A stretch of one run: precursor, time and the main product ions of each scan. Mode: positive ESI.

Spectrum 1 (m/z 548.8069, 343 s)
MAJOR (above 30% of base peak) | 230.1287
MODERATE (10-30%) | 419.7543, 337.2455, 263.1566, 235.1596, 183.1612, 155.0917, 136.0844, 70.0695
MINOR (below 10%) | 507.2947, 365.2426, 252.1508, 245.1448, 231.1319, 229.1698, 217.1479, 213.1011, 133.0694

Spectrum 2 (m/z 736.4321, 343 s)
MAJOR (above 30% of base peak) | 230.1288, 213.1376
MODERATE (10-30%) | 550.8284, 376.2140, 261.1403, 233.1445, 214.1407, 70.0695
MINOR (below 10%) | 551.3297, 365.2433, 337.2455, 263.1566, 247.1600, 245.1466, 229.1710, 217.1490, 136.0844, 116.0780

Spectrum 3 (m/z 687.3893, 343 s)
MAJOR (above 30% of base peak) | 588.3578, 587.8563, 244.1459, 229.1698, 116.0780, 110.0788, 70.0698
MODERATE (10-30%) | 253.1465, 251.1666, 245.1451, 235.1348, 217.1473, 217.0974, 211.1589, 199.1578, 183.1602, 171.1609, 86.1016

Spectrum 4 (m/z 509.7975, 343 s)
MAJOR (above 30% of base peak) | 245.1300, 70.0696
MODERATE (10-30%) | 414.2466, 342.2038, 217.1484, 199.1576, 171.1604, 120.0887, 116.0777, 72.0852
MINOR (below 10%) | 455.2969, 246.1344, 244.1460, 227.1177, 195.1256, 157.1084, 86.1019, 84.0496

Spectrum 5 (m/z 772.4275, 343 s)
MAJOR (above 30% of base peak) | 358.2218, 245.1443, 229.1705, 227.1179, 217.1485, 211.1594, 199.1210, 183.1617, 155.0912, 70.0698
MODERATE (10-30%) | 770.4645, 344.2044, 284.1591, 261.1618, 230.1275, 215.1530, 120.0878, 86.1021

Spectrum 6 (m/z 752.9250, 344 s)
MAJOR (above 30% of base peak) | 653.4053, 360.2161, 215.1534
MODERATE (10-30%) | 654.4077, 453.2761, 340.1843, 316.2082, 296.2170, 226.1336, 216.1568, 70.0698
MINOR (below 10%) | 638.3934, 537.3381, 425.2798, 395.2912, 263.1573, 230.1288, 197.1414

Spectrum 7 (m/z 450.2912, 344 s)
MAJOR (above 30% of base peak) | 116.0782
MODERATE (10-30%) | 171.1609, 110.0785, 86.1019, 70.0697
MINOR (below 10%) | 392.7832, 348.2260, 342.2033, 251.1671, 245.1464, 223.1695, 217.1488, 211.1580, 199.1580, 183.1614, 120.0888, 117.0814, 72.0856

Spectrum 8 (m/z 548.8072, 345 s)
MAJOR (above 30% of base peak) | 230.1288
MODERATE (10-30%) | 419.7546, 337.2462, 263.1566, 235.1597, 183.1613, 155.0916, 136.0847, 70.0695
MINOR (below 10%) | 507.2944, 365.2431, 252.1510, 245.1447, 240.1868, 231.1315, 217.1482, 213.1012, 133.0694

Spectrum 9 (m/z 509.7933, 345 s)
MAJOR (above 30% of base peak) | 245.1303
MODERATE (10-30%) | 414.2465, 342.2050, 244.1458, 205.1149, 199.1580, 171.1609, 120.0882, 116.0784, 110.0787, 86.1018, 72.0852, 70.0698
MINOR (below 10%) | 455.2971, 217.1483, 183.1610, 157.1083, 84.0494

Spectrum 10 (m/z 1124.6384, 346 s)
MAJOR (above 30% of base peak) | 927.5627, 926.5604, 781.5121, 583.3635, 344.2050
MODERATE (10-30%) | 928.5631, 782.5165, 653.4465, 584.3661, 472.2714, 455.2960, 454.2592, 342.2043
MINOR (below 10%) | 682.4381, 555.3681, 486.3042, 472.3220, 456.3000

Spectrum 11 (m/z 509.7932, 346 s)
MAJOR (above 30% of base peak) | 245.1303, 244.1454, 116.0782, 70.0696
MODERATE (10-30%) | 414.2472, 342.2041, 217.1494, 205.1153, 199.1569, 171.1613, 157.1077, 147.0865, 120.0889, 110.0786, 86.1021, 72.0851
MINOR (below 10%) | 227.1187, 169.1444

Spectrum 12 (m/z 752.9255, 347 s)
MAJOR (above 30% of base peak) | 653.4051, 215.1535
MODERATE (10-30%) | 654.4089, 453.2769, 360.2172, 340.1855, 316.2083, 226.1339, 70.0697
MINOR (below 10%) | 638.3939, 545.3295, 425.2795, 409.2734, 341.1877, 308.2179, 296.2168, 230.1290, 216.1561

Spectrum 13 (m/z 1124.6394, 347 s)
MAJOR (above 30% of base peak) | 927.5641, 926.5606, 781.5132, 584.3666, 583.3632, 455.2957, 344.2048, 342.2043
MODERATE (10-30%) | 928.5665, 782.5153, 653.4467, 486.3051, 472.3225, 472.2722, 456.2982, 454.2596
MINOR (below 10%) | 682.4380, 199.1572

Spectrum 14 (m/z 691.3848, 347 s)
MAJOR (above 30% of base peak) | 244.1454, 229.1703
MODERATE (10-30%) | 245.1471, 217.1487, 147.0865, 70.0699
MINOR (below 10%) | 318.1661, 251.1680, 233.1111, 230.1727, 226.1725, 223.1710, 215.1536, 211.1582, 185.1038, 183.1613, 110.0782, 86.1013

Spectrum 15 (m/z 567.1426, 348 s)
MAJOR (above 30% of base peak) | 291.1646, 277.0207, 243.9840
MODERATE (10-30%) | 292.1681
MINOR (below 10%) | 279.0177, 278.0235, 261.9962, 259.0087, 245.9819, 244.9885, 230.1290, 213.0176, 211.0023, 127.0948, 123.0751, 116.0784, 110.0786, 70.0697

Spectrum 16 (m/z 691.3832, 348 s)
MAJOR (above 30% of base peak) | 244.1459, 229.1699
MODERATE (10-30%) | 689.4786, 245.1468, 217.1483, 215.1533, 147.0863, 70.0690
MINOR (below 10%) | 261.1085, 251.1674, 233.1113, 227.1161, 226.1698, 223.1697, 211.1579, 185.1049, 183.1615, 86.1017

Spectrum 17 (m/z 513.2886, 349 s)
MAJOR (above 30% of base peak) | 245.1298
MODERATE (10-30%) | 414.2455, 344.2051, 342.2037, 246.1337, 217.1476, 199.1571, 171.1604, 120.0885, 72.0853, 70.0694
MINOR (below 10%) | 455.2926, 414.7468, 227.1181, 195.1256, 101.0772, 86.1023, 84.0497

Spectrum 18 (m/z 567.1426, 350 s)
MAJOR (above 30% of base peak) | 291.1647, 277.0204, 243.9844
MODERATE (10-30%) | 292.1677, 230.1283, 116.0785
MINOR (below 10%) | 279.0161, 278.0235, 261.9953, 259.0097, 245.9805, 244.9890, 226.1342, 181.1461, 127.0948, 123.0743, 110.0790, 70.0693

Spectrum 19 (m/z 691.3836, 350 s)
MAJOR (above 30% of base peak) | 244.1453, 229.1702
MODERATE (10-30%) | 689.4785, 245.1462, 217.1477, 147.0856, 70.0699
MINOR (below 10%) | 261.1082, 261.0242, 251.1674, 233.1112, 230.1742, 227.1169, 226.1708, 215.1535, 211.1570, 185.1048, 183.1607

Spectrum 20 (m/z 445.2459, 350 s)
MAJOR (above 30% of base peak) | 383.2535, 263.1564, 235.1597, 229.1700, 217.1482, 136.0842, 70.0694
MODERATE (10-30%) | 399.2293, 286.1947, 245.1449, 155.0918, 127.0944, 120.0889, 116.0780, 72.0852
MINOR (below 10%) | 137.0885, 110.0783, 86.1015

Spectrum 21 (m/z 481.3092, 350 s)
MAJOR (above 30% of base peak) | 244.1454, 70.0697
MODERATE (10-30%) | 310.2334, 245.1478, 211.1576, 197.1411, 183.1617, 147.0862, 136.0846, 86.1019
MINOR (below 10%) | 263.1549, 229.1698, 217.1479, 169.1444, 155.0918, 130.0577, 116.0781, 72.0849

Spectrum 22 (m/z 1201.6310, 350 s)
MAJOR (above 30% of base peak) | 695.4189, 609.3794, 594.3640, 365.2426, 337.2458
MODERATE (10-30%) | 1199.7261, 940.5553, 939.5547, 871.5281, 838.5013, 696.4207, 595.3679, 399.2303, 366.2450, 360.2170, 331.1835, 245.1451, 230.1293

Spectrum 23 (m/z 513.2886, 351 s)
MAJOR (above 30% of base peak) | 245.1296, 70.0696
MODERATE (10-30%) | 414.7469, 414.2457, 344.2053, 342.2040, 217.1483, 199.1572, 171.1605, 120.0886, 72.0853
MINOR (below 10%) | 455.2961, 358.2360, 246.1329, 227.1175, 195.1259, 86.1020, 84.0502

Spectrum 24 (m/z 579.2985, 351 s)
MAJOR (above 30% of base peak) | 229.1700, 70.0695
MODERATE (10-30%) | 570.8216, 440.2797, 230.1736, 212.1170
MINOR (below 10%) | 571.3234, 534.2573, 513.7817, 309.1657, 256.1457, 230.1291, 185.1046, 183.1615, 169.1076, 167.0931, 120.0886, 86.1021

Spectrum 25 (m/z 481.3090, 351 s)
MAJOR (above 30% of base peak) | 244.1451, 70.0697
MODERATE (10-30%) | 310.2349, 245.1468, 211.1585, 197.1411, 183.1611, 147.0860, 136.0849, 86.1019
MINOR (below 10%) | 409.3092, 263.1568, 235.1588, 229.1705, 217.1474, 169.1449, 130.0588, 116.0771

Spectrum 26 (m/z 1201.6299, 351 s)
MAJOR (above 30% of base peak) | 696.4194, 695.4184, 609.3804, 594.3636, 365.2424, 337.2460
MODERATE (10-30%) | 1199.7238, 940.5578, 939.5566, 871.5299, 838.5025, 610.3815, 595.3660, 366.2462, 360.2151, 331.1826, 245.1441, 230.1290

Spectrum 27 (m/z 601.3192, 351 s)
MAJOR (above 30% of base peak) | 337.2459, 331.1835, 245.1443, 230.1287, 217.1483, 136.0845, 70.0696
MODERATE (10-30%) | 365.2428, 360.2162, 332.1856, 314.1554, 263.1560, 252.1513, 235.1600, 217.0963, 212.1163, 183.1617, 155.0917

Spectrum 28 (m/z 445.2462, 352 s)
MAJOR (above 30% of base peak) | 383.2548, 263.1566, 235.1595, 229.1699, 217.1478, 155.0920, 136.0848, 70.0695
MODERATE (10-30%) | 286.1950, 245.1449, 236.1633, 230.1732, 127.0947, 120.0888, 72.0857
MINOR (below 10%) | 314.1990, 137.0874, 86.1017

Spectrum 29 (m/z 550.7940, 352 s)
MAJOR (above 30% of base peak) | 230.1286
MODERATE (10-30%) | 337.2458, 263.1564, 235.1599, 231.1319, 183.1615, 155.0917, 136.0847, 70.0696
MINOR (below 10%) | 507.2935, 420.2558, 419.7540, 365.2429, 252.1511, 245.1448, 217.1481, 213.1013, 133.0694

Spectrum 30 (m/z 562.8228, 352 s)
MAJOR (above 30% of base peak) | 463.7833, 344.2042, 199.1572, 171.1602, 70.0695
MODERATE (10-30%) | 464.2849, 455.2947, 405.2398, 345.2076, 342.2039, 245.1442, 229.1332, 227.1178, 217.1478, 199.1208, 120.0885, 118.0939, 72.0852

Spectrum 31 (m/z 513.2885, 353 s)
MAJOR (above 30% of base peak) | 245.1297, 70.0696
MODERATE (10-30%) | 414.2456, 344.2041, 342.2042, 246.1351, 217.1482, 199.1574, 171.1602, 120.0888, 72.0854
MINOR (below 10%) | 455.2943, 414.7470, 227.1177, 195.1256, 118.0937, 86.1020, 84.0495

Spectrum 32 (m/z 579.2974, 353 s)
MAJOR (above 30% of base peak) | 229.1700, 70.0696
MODERATE (10-30%) | 570.8217, 440.2796, 230.1729
MINOR (below 10%) | 571.8249, 571.3201, 534.2545, 309.1641, 256.1475, 230.1302, 212.1166, 183.1605, 169.1089, 167.0925, 141.1116, 120.0890, 86.1020

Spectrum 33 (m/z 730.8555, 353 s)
MAJOR (above 30% of base peak) | 245.1452, 244.1817, 230.1292, 229.1700, 217.1484, 211.1581, 183.1609, 70.0696
MODERATE (10-30%) | 527.3128, 360.2164, 316.2069, 293.1798, 273.1528, 244.1448, 226.1689, 215.1542, 213.1380, 212.1178

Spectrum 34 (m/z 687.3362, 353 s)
MAJOR (above 30% of base peak) | 244.1457, 229.1702
MODERATE (10-30%) | 440.2792, 245.1466, 217.0960, 212.1176, 211.1577, 147.0867, 110.0786, 70.0694
MINOR (below 10%) | 534.2532, 288.1395, 261.0242, 230.1730, 185.1043, 183.1607, 167.0924, 86.1016

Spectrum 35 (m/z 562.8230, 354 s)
MAJOR (above 30% of base peak) | 463.7830, 344.2045, 227.1177, 199.1571, 171.1604, 70.0695
MODERATE (10-30%) | 464.2848, 455.2949, 405.2401, 345.2074, 342.2042, 245.1443, 229.1335, 217.1480, 199.1208, 120.0886, 118.0938, 72.0853

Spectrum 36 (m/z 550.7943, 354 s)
MAJOR (above 30% of base peak) | 230.1287
MODERATE (10-30%) | 337.2458, 263.1566, 235.1594, 231.1316, 217.1477, 183.1614, 155.0916, 136.0845, 70.0696
MINOR (below 10%) | 507.2938, 419.7541, 365.2425, 252.1514, 245.1445, 240.1867, 213.1009, 133.0695

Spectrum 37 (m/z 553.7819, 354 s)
MAJOR (above 30% of base peak) | 231.1318, 230.1288, 136.0848, 116.0782, 70.0694
MODERATE (10-30%) | 376.2112, 337.2444, 235.1592, 233.1433, 229.1697, 217.1473, 211.1583, 183.1611, 155.0914, 86.1020
MINOR (below 10%) | 263.1559, 232.1331, 120.0885

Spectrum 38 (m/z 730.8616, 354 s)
MAJOR (above 30% of base peak) | 273.1518, 245.1457, 244.1816, 229.1702, 226.1702, 217.1476, 70.0697
MODERATE (10-30%) | 360.2159, 340.1549, 245.1836, 244.1450, 230.1287, 213.1371, 211.1575, 167.0925, 129.1107, 116.0781, 86.1019

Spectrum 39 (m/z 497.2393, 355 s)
MAJOR (above 30% of base peak) | 116.0780, 70.0695
MODERATE (10-30%) | 230.0923, 136.0844, 86.1022
MINOR (below 10%) | 376.2120, 358.1595, 279.1529, 261.1400, 261.0244, 247.1205, 245.1420, 233.1438, 229.1697, 183.1616, 120.0882, 117.0820, 110.0781

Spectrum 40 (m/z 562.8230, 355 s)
MAJOR (above 30% of base peak) | 463.7828, 344.2045, 199.1572, 171.1605, 70.0697
MODERATE (10-30%) | 464.2848, 455.2959, 405.2401, 345.2073, 342.2041, 245.1446, 229.1337, 227.1176, 217.1482, 199.1210, 120.0888, 118.0940, 72.0855

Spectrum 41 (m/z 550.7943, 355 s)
MAJOR (above 30% of base peak) | 230.1286
MODERATE (10-30%) | 337.2454, 263.1567, 235.1597, 231.1314, 183.1613, 155.0915, 136.0846, 70.0696
MINOR (below 10%) | 507.2932, 420.2553, 419.7539, 365.2430, 252.1509, 245.1445, 240.1866, 217.1476, 213.1015

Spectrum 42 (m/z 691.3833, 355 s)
MAJOR (above 30% of base peak) | 244.1452
MODERATE (10-30%) | 245.1471, 147.0862, 70.0695
MINOR (below 10%) | 634.4691, 561.8785, 561.3764, 440.2794, 438.3371, 261.1083, 246.1490, 233.1109, 229.1698, 227.1178, 226.1704, 217.1483, 185.1041, 167.0923

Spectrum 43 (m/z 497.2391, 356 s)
MAJOR (above 30% of base peak) | 116.0781, 70.0696
MODERATE (10-30%) | 230.0925, 136.0844
MINOR (below 10%) | 443.1849, 376.2113, 358.1602, 279.1533, 261.1403, 247.1215, 244.1452, 233.1448, 229.1707, 185.0675, 120.0890, 117.0819, 101.0777, 86.1022

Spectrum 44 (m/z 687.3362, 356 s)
MAJOR (above 30% of base peak) | 244.1453, 229.1698
MODERATE (10-30%) | 440.2789, 288.1389, 230.1735, 217.0958, 212.1171, 147.0857, 70.0694
MINOR (below 10%) | 534.2565, 441.2843, 261.0243, 245.1469, 226.1694, 185.1041, 167.0920, 110.0786, 86.1020

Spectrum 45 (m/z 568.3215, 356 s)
MAJOR (above 30% of base peak) | 230.1288
MODERATE (10-30%) | 231.1319, 226.1334, 209.1419, 181.1457, 116.0784, 70.0697
MINOR (below 10%) | 559.8543, 559.3548, 468.2771, 339.2272, 329.2042, 291.1652, 277.0199, 213.1012, 127.0948, 110.0784, 86.1019

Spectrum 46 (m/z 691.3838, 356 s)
MAJOR (above 30% of base peak) | 244.1452
MODERATE (10-30%) | 245.1473, 147.0862, 70.0698
MINOR (below 10%) | 634.4715, 561.3765, 440.2796, 438.3369, 261.1081, 246.1509, 233.1106, 229.1702, 227.1179, 226.1700, 217.1478, 185.1044, 167.0930, 86.1019

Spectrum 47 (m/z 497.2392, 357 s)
MAJOR (above 30% of base peak) | 116.0780, 70.0696
MODERATE (10-30%) | 230.0921, 136.0844
MINOR (below 10%) | 376.2116, 358.1591, 279.1529, 261.1409, 247.1204, 233.1443, 229.1692, 211.1586, 185.0673, 120.0889, 117.0818, 110.0782, 101.0775, 86.1022

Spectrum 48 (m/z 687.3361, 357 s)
MAJOR (above 30% of base peak) | 244.1452, 229.1696
MODERATE (10-30%) | 440.2804, 288.1377, 230.1727, 217.0956, 212.1167, 70.0696
MINOR (below 10%) | 678.8675, 619.3135, 534.2545, 441.2820, 309.1657, 261.0245, 185.1040, 183.1611, 167.0923, 147.0861

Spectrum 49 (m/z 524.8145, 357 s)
MAJOR (above 30% of base peak) | 263.1573, 235.1593, 136.0847, 116.0782, 110.0784, 70.0699
MODERATE (10-30%) | 393.7729, 348.2265, 251.1672, 230.1301, 229.1697, 217.1480, 211.1571, 183.1616, 120.0889, 86.1019, 72.0856
MINOR (below 10%) | 223.1697

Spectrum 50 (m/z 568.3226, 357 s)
MAJOR (above 30% of base peak) | 230.1285
MODERATE (10-30%) | 226.1337, 181.1459, 116.0780, 70.0695
MINOR (below 10%) | 559.8541, 559.3538, 468.2770, 439.2792, 339.2246, 291.1646, 277.0215, 231.1324, 213.1006, 209.1426, 133.0695, 110.0790, 86.1022

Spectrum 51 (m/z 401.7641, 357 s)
MAJOR (above 30% of base peak) | 251.1670, 229.1695, 110.0784, 70.0695
MODERATE (10-30%) | 364.2576, 234.1388, 230.1734, 223.1699, 166.0719, 86.1019
MINOR (below 10%) | 376.2228, 336.2375, 261.1504, 252.1705, 233.1552, 183.1609, 178.1458, 116.0778

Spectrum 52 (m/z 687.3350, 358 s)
MAJOR (above 30% of base peak) | 229.1697
MODERATE (10-30%) | 440.2793, 288.1384, 244.1453, 230.1731, 217.0962, 212.1167, 70.0696
MINOR (below 10%) | 678.8676, 619.3127, 534.2553, 441.2823, 309.1671, 261.0244, 189.0994, 185.1049, 183.1615, 167.0927

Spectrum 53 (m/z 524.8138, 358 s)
MAJOR (above 30% of base peak) | 263.1559, 235.1596, 136.0845, 116.0782, 110.0784, 70.0693
MODERATE (10-30%) | 394.2743, 393.7726, 348.2253, 251.1666, 236.1634, 229.1694, 217.1474, 211.1584, 183.1615, 137.0883, 86.1023, 72.0852

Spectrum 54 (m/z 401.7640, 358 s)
MAJOR (above 30% of base peak) | 251.1670, 229.1698, 110.0783, 70.0697
MODERATE (10-30%) | 364.2580, 336.2373, 234.1396, 230.1722, 223.1708, 166.0718, 86.1021
MINOR (below 10%) | 376.2238, 279.1641, 261.1526, 252.1705, 183.1611, 178.1461, 116.0775

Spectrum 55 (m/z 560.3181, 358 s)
MAJOR (above 30% of base peak) | 463.7828, 344.2041, 199.1570, 171.1605, 70.0695
MODERATE (10-30%) | 472.2703, 464.2844, 455.2950, 405.2394, 342.2036, 245.1438, 227.1176, 217.1474, 199.1204, 120.0884, 118.0940, 116.0782, 72.0854

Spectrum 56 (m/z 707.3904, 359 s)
MAJOR (above 30% of base peak) | 250.1347, 230.1284, 229.1694, 211.1587, 186.1356, 116.0785, 70.0695
MODERATE (10-30%) | 460.2862, 347.1945, 261.0240, 251.1683, 245.1466, 244.1466, 223.1688, 217.1476, 214.1319, 183.1607, 86.1020

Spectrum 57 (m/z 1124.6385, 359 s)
MAJOR (above 30% of base peak) | 927.5620, 926.5591, 781.5125, 584.3655, 583.3625
MODERATE (10-30%) | 928.5645, 782.5155, 682.4380, 653.4454, 472.2719, 455.2953, 454.2597, 344.2043, 342.2038
MINOR (below 10%) | 585.3683, 555.3673, 472.3235, 456.2987

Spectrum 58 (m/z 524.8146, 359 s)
MAJOR (above 30% of base peak) | 263.1567, 235.1594, 136.0844, 116.0781, 110.0783, 70.0697
MODERATE (10-30%) | 394.2740, 393.7725, 392.2539, 348.2257, 251.1665, 229.1694, 223.1698, 211.1579, 183.1608, 137.0873, 86.1023, 72.0853

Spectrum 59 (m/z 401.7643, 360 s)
MAJOR (above 30% of base peak) | 251.1667, 229.1696, 70.0694
MODERATE (10-30%) | 364.2586, 234.1389, 230.1725, 223.1698, 166.0719, 110.0782, 86.1019
MINOR (below 10%) | 376.2234, 336.2380, 279.1642, 261.1516, 252.1701, 233.1552, 178.1451, 116.0778

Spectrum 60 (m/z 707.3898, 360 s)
MAJOR (above 30% of base peak) | 250.1347, 230.1290, 229.1693, 211.1584, 186.1357, 116.0781, 70.0695
MODERATE (10-30%) | 688.4504, 460.2846, 432.2884, 347.1948, 284.1420, 261.0249, 245.1444, 214.1328, 183.1614, 86.1024, 72.0857

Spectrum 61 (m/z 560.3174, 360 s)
MAJOR (above 30% of base peak) | 463.7829, 344.2041, 199.1569, 171.1604, 70.0695
MODERATE (10-30%) | 472.3226, 464.2850, 455.2946, 405.2399, 342.2036, 245.1441, 229.1333, 227.1177, 217.1485, 199.1208, 120.0886, 118.0937, 72.0854

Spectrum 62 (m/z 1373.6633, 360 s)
MAJOR (above 30% of base peak) | 935.4791, 934.4752, 440.2794
MODERATE (10-30%) | 916.4642, 553.3709, 441.2841
MINOR (below 10%) | 1145.5846, 1124.7074, 1086.6156, 936.4827, 889.5421, 755.4401, 554.3729, 534.2552, 229.1697

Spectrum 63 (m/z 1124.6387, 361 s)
MAJOR (above 30% of base peak) | 927.5603, 926.5580, 781.5116, 584.3655, 583.3621
MODERATE (10-30%) | 928.5637, 782.5147, 682.4376, 653.4446, 472.2715, 455.2949, 454.2594, 344.2040, 342.2035
MINOR (below 10%) | 585.3675, 555.3661, 472.3223, 456.2985

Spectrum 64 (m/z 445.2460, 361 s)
MAJOR (above 30% of base peak) | 383.2540, 263.1561, 235.1594, 229.1697, 217.1479, 136.0844, 70.0695
MODERATE (10-30%) | 399.2287, 314.1996, 286.1947, 245.1445, 236.1630, 155.0915, 127.0947, 72.0853
MINOR (below 10%) | 384.2568, 264.1595, 230.1731

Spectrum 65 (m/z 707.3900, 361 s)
MAJOR (above 30% of base peak) | 688.4470, 460.2850, 347.1953, 250.1352, 230.1283, 229.1695, 211.1575, 186.1358, 183.1613, 116.0778, 70.0694
MODERATE (10-30%) | 432.2898, 284.1426, 245.1442, 244.1448, 222.1381, 214.1316, 169.1073

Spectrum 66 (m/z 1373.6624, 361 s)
MAJOR (above 30% of base peak) | 935.4772, 934.4758, 440.2792
MODERATE (10-30%) | 1145.5861, 1124.7081, 936.4816, 916.4627, 889.5386, 553.3686, 441.2831, 229.1706
MINOR (below 10%) | 1356.7299, 1125.7124, 1086.6187, 890.5432, 821.3835, 755.4417, 383.2547

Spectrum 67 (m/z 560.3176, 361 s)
MAJOR (above 30% of base peak) | 463.7828, 344.2042, 199.1570, 171.1604, 70.0696
MODERATE (10-30%) | 472.3230, 472.2714, 464.2848, 455.2948, 405.2399, 342.2042, 245.1439, 229.1333, 227.1176, 199.1205, 120.0886, 118.0939, 72.0852

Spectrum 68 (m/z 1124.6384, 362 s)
MAJOR (above 30% of base peak) | 927.5608, 926.5582, 781.5114, 584.3650, 583.3618
MODERATE (10-30%) | 928.5637, 782.5145, 682.4366, 653.4453, 472.2710, 455.2948, 344.2039, 342.2035
MINOR (below 10%) | 585.3675, 555.3674, 472.3220, 456.2978, 454.2589

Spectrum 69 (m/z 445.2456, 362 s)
MAJOR (above 30% of base peak) | 383.2538, 263.1561, 235.1593, 229.1696, 217.1476, 136.0843, 70.0694
MODERATE (10-30%) | 399.2295, 314.1988, 286.1945, 245.1444, 236.1626, 155.0915, 127.0947, 120.0882, 72.0853
MINOR (below 10%) | 384.2574, 230.1729

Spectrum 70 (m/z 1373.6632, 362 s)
MAJOR (above 30% of base peak) | 935.4793, 934.4750, 440.2801
MODERATE (10-30%) | 1145.5870, 1124.7128, 936.4790, 916.4662, 890.5383, 889.5421, 553.3714, 441.2832, 229.1709
MINOR (below 10%) | 1125.7130, 383.2546

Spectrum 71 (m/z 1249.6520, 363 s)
MAJOR (above 30% of base peak) | 1125.7104, 1124.7075
MODERATE (10-30%) | 1126.7141, 889.5391
MINOR (below 10%) | 1127.7125, 926.5572, 890.5428, 472.2715, 440.2809, 383.2544

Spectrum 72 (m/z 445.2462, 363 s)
MAJOR (above 30% of base peak) | 383.2541, 263.1562, 235.1595, 229.1697, 217.1479, 136.0845, 70.0696
MODERATE (10-30%) | 399.2292, 314.1994, 286.1950, 245.1445, 155.0918, 127.0949, 72.0852
MINOR (below 10%) | 384.2568, 236.1624, 230.1732, 137.0882

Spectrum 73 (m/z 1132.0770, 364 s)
MAJOR (above 30% of base peak) | 890.5432, 889.5386, 383.2542
MODERATE (10-30%) | 1128.7177, 891.5427, 627.3901, 440.2787, 384.2569
MINOR (below 10%) | 1129.7200, 1127.7163, 1125.7120, 1124.7080, 934.4755, 930.5692, 628.3953, 441.2825, 245.1441, 229.1693

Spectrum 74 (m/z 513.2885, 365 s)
MAJOR (above 30% of base peak) | 245.1294, 70.0695
MODERATE (10-30%) | 414.7441, 414.2449, 246.1328, 229.1693, 199.1571, 171.1602, 120.0881, 86.1016, 72.0854
MINOR (below 10%) | 342.2035, 217.1474, 195.1253, 167.1280, 116.0777, 110.0781, 84.0494

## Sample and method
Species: Burkholderia
MS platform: impact
Strain: Burkholderia cenocepacia J2315
Genotype: wild type
Extract: solid-phase extraction
Medium: LB
Study: Burkholderia trimethoprim LB
